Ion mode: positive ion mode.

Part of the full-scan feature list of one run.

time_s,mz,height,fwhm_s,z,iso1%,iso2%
796,157.999,8.1e0,4,-,-,-
797,101.506,8.1e0,4,-,-,-
799,144.987,9.2e0,3,-,-,-
799,491.182,9.1e0,5,-,-,-
800,243.893,3.5e1,13,-,-,-
800,241.889,2.9e1,7,-,-,-
800,140.963,1.5e1,4,-,-,-
800,100.959,1.0e1,4,-,-,-
800,482.398,9.5e0,8,-,-,-
800,117.967,1.2e1,3,-,-,-
801,100.015,2.2e1,5,-,-,-
801,114.015,1.0e1,5,-,-,-
801,158.966,3.0e1,19,-,-,-
802,143.965,5.4e1,5,-,-,-
802,101.077,2.1e1,4,-,-,-
802,142.995,1.9e1,9,-,-,-
802,385.300,1.0e1,4,-,-,-
802,100.012,2.5e1,7,-,-,-
802,146.980,8.1e0,6,-,-,-
803,337.278,4.7e1,8,-,-,-
804,182.969,3.7e1,6,-,-,-
804,223.990,2.0e1,4,-,-,-
804,243.887,3.2e1,6,-,-,-
805,137.970,1.1e1,7,-,-,-
805,256.921,1.2e1,4,-,-,-
805,117.962,1.2e1,9,-,-,-
805,102.510,9.4e0,7,-,-,-
806,145.958,2.7e1,6,-,-,-
806,128.952,1.4e1,5,-,-,-
806,286.916,8.1e0,7,-,-,-
806,101.968,8.5e0,7,-,-,-
806,108.966,8.1e0,5,-,-,-
807,141.000,3.0e1,3,-,-,-
807,125.967,1.2e1,7,-,-,-
807,140.997,4.0e1,20,-,-,-
807,284.915,1.6e1,5,-,-,-
808,143.965,5.8e1,4,-,-,-
808,184.988,5.2e1,5,-,-,-
808,491.291,8.1e0,6,-,-,-
809,182.973,4.0e1,5,-,-,-
809,114.020,9.1e0,5,-,-,-
809,144.987,1.5e1,5,-,-,-
810,141.989,3.0e1,4,-,-,-
810,246.887,9.1e0,4,-,-,-
810,186.983,3.9e1,16,-,-,-
811,145.960,2.6e1,5,-,-,-
811,137.965,9.2e0,5,-,-,-
811,385.302,8.1e0,5,-,-,-
811,422.386,8.1e0,5,-,-,-
811,243.893,3.5e1,12,-,-,-
811,186.979,3.0e1,4,-,-,-
811,337.279,2.5e1,11,-,-,-
811,156.991,1.6e1,9,-,-,-
812,313.908,9.9e0,6,-,-,-
812,270.096,1.8e1,6,-,-,-
813,505.257,3.1e1,4,-,-,-
813,101.509,1.5e1,22,-,-,-
814,140.999,4.2e1,6,-,-,-
814,223.995,1.8e1,5,-,-,-
814,182.195,7.1e0,3,-,-,-
814,184.992,5.1e1,13,-,-,-
814,100.014,2.1e1,16,-,-,-
814,482.430,7.1e0,7,-,-,-
815,270.101,2.4e1,5,-,-,-
815,101.077,1.7e1,7,-,-,-
815,537.194,1.7e1,8,-,-,-
815,144.986,1.5e1,5,-,-,-
815,539.202,3.7e1,6,-,-,-
816,272.875,7.7e0,3,-,-,-
817,184.988,5.4e1,4,-,-,-
817,284.923,1.7e1,4,-,-,-
817,790.586,7.6e0,7,-,-,-
817,182.967,3.5e1,8,-,-,-
817,101.014,1.5e1,12,-,-,-
817,448.259,1.3e1,3,-,-,-
818,140.997,4.2e1,3,-,-,-
818,113.968,2.5e1,5,-,-,-
818,284.917,1.7e1,4,-,-,-
818,256.916,1.6e1,5,-,-,-
819,290.615,1.9e1,5,-,-,-
819,100.958,1.4e1,4,-,-,-
819,452.419,1.2e1,4,-,-,-
819,526.426,9.1e0,3,-,-,-
820,144.984,1.5e1,6,-,-,-
820,101.970,1.0e1,7,-,-,-
821,505.262,3.1e1,3,-,-,-
822,186.976,3.5e1,5,-,-,-
822,182.974,3.0e1,5,-,-,-
822,117.966,1.2e1,6,-,-,-
823,154.963,9.1e0,5,-,-,-
823,878.653,9.1e0,3,-,-,-
823,158.967,2.9e1,6,-,-,-
823,302.988,2.7e1,5,-,-,-
824,312.269,5.2e1,16,-,-,-
824,424.372,9.9e0,6,-,-,-
824,101.011,9.1e0,7,-,-,-
824,100.962,8.7e0,10,-,-,-
824,270.605,8.1e0,7,-,-,-
824,153.964,7.1e0,6,-,-,-
824,140.995,3.9e1,6,-,-,-
824,241.892,3.1e1,3,-,-,-
824,271.097,1.5e1,8,-,-,-
824,156.993,1.2e1,6,-,-,-
824,839.588,1.1e1,6,-,-,-
824,408.375,8.6e0,4,-,-,-
824,702.542,8.0e0,5,-,-,-
825,540.203,2.4e1,7,-,-,-
825,578.205,1.1e1,6,-,-,-
825,505.263,4.3e1,4,-,-,-
825,483.278,3.7e1,21,-,-,-
826,184.986,5.6e1,5,-,-,-
826,505.268,4.0e1,8,-,-,-
826,270.105,3.5e1,5,-,-,-
826,541.200,3.0e1,3,-,-,-
827,448.254,1.6e1,9,-,-,-
827,243.892,4.4e1,5,-,-,-
827,483.288,2.8e1,6,-,-,-
828,302.985,2.6e1,4,-,-,-
828,101.072,1.6e1,12,-,-,-
828,468.394,1.4e1,4,-,-,-
828,258.917,1.2e1,5,-,-,-
828,137.973,1.1e1,4,-,-,-
828,539.203,5.3e1,13,-,-,-
828,165.994,1.9e1,15,-,-,-
828,114.015,1.0e1,4,-,-,-
829,312.265,4.5e1,5,-,-,-
829,178.997,9.1e0,3,-,-,-
829,482.406,1.0e1,4,-,-,-
830,101.076,2.4e1,10,-,-,-
830,284.919,1.8e1,3,-,-,-
831,570.487,8.9e0,5,-,-,-
831,795.567,8.8e0,7,-,-,-
831,182.193,1.0e1,7,-,-,-
832,144.987,1.5e1,4,-,-,-
833,140.995,4.5e1,7,-,-,-
833,100.013,2.4e1,8,-,-,-
833,245.886,1.9e1,4,-,-,-
833,790.608,1.5e1,5,-,-,-
833,429.325,1.4e1,5,-,-,-
834,182.969,3.5e1,12,-,-,-
834,110.018,2.7e1,13,-,-,-
834,113.967,2.5e1,5,-,-,-
834,438.391,1.3e1,7,-,-,-
834,145.961,2.8e1,4,-,-,-
835,141.984,5.1e1,7,-,-,-
835,423.395,9.1e0,5,-,-,-
835,125.972,8.8e0,4,-,-,-
836,158.963,2.2e1,4,-,-,-
836,101.012,1.2e1,11,-,-,-
836,453.796,8.1e0,4,-,-,-
837,241.890,2.7e1,11,-,-,-
837,138.975,1.3e1,4,-,-,-
837,186.979,4.6e1,3,-,-,-
837,379.323,8.1e0,4,-,-,-
838,284.912,1.8e1,3,-,-,-
838,117.964,2.1e1,8,-,-,-
838,144.991,1.4e1,3,-,-,-
839,550.554,8.1e0,4,-,-,-
840,145.957,3.0e1,8,-,-,-
840,223.991,2.0e1,10,-,-,-
840,110.022,2.5e1,9,-,-,-
840,215.899,8.1e0,4,-,-,-
841,142.992,2.3e1,7,-,-,-
841,125.967,8.7e0,5,-,-,-
841,417.247,7.4e0,5,-,-,-
841,182.197,7.1e0,4,-,-,-
841,790.581,1.6e1,6,-,-,-
841,834.634,1.5e1,7,-,-,-
841,550.426,1.1e1,3,-,-,-
842,186.983,4.1e1,7,-,-,-
842,313.919,9.1e0,6,-,-,-
843,117.966,1.7e1,6,-,-,-
843,115.967,3.6e1,22,-,-,-
844,590.570,1.0e1,6,-,-,-
845,161.974,9.1e0,4,-,-,-
845,223.996,2.9e1,7,-,-,-
845,245.889,2.3e1,12,-,-,-
845,156.993,1.1e1,7,-,-,-
845,337.274,1.0e1,5,-,-,-
846,115.971,2.9e1,3,-,-,-
846,443.339,1.7e1,4,-,-,-
846,818.628,1.1e1,3,-,-,-
846,580.582,9.1e0,4,-,-,-
847,128.955,1.1e1,9,-,-,-
847,114.018,1.1e1,5,-,-,-
847,101.967,8.7e0,9,-,-,-
847,482.420,1.9e1,5,-,-,-
847,746.566,1.7e1,4,-,-,-
847,117.962,1.5e1,8,-,-,-
847,138.984,1.3e1,5,-,-,-
847,156.987,9.8e0,5,-,-,-
847,464.418,8.7e0,4,-,-,-
848,102.090,8.1e0,9,-,-,-
848,111.975,8.1e0,6,-,-,-
849,142.994,2.4e1,3,-,-,-
849,532.498,8.1e0,4,-,-,-
849,618.623,7.1e0,3,-,-,-
849,100.013,2.5e1,21,-,-,-
849,244.891,1.3e1,5,-,-,-
849,536.527,7.9e0,4,-,-,-
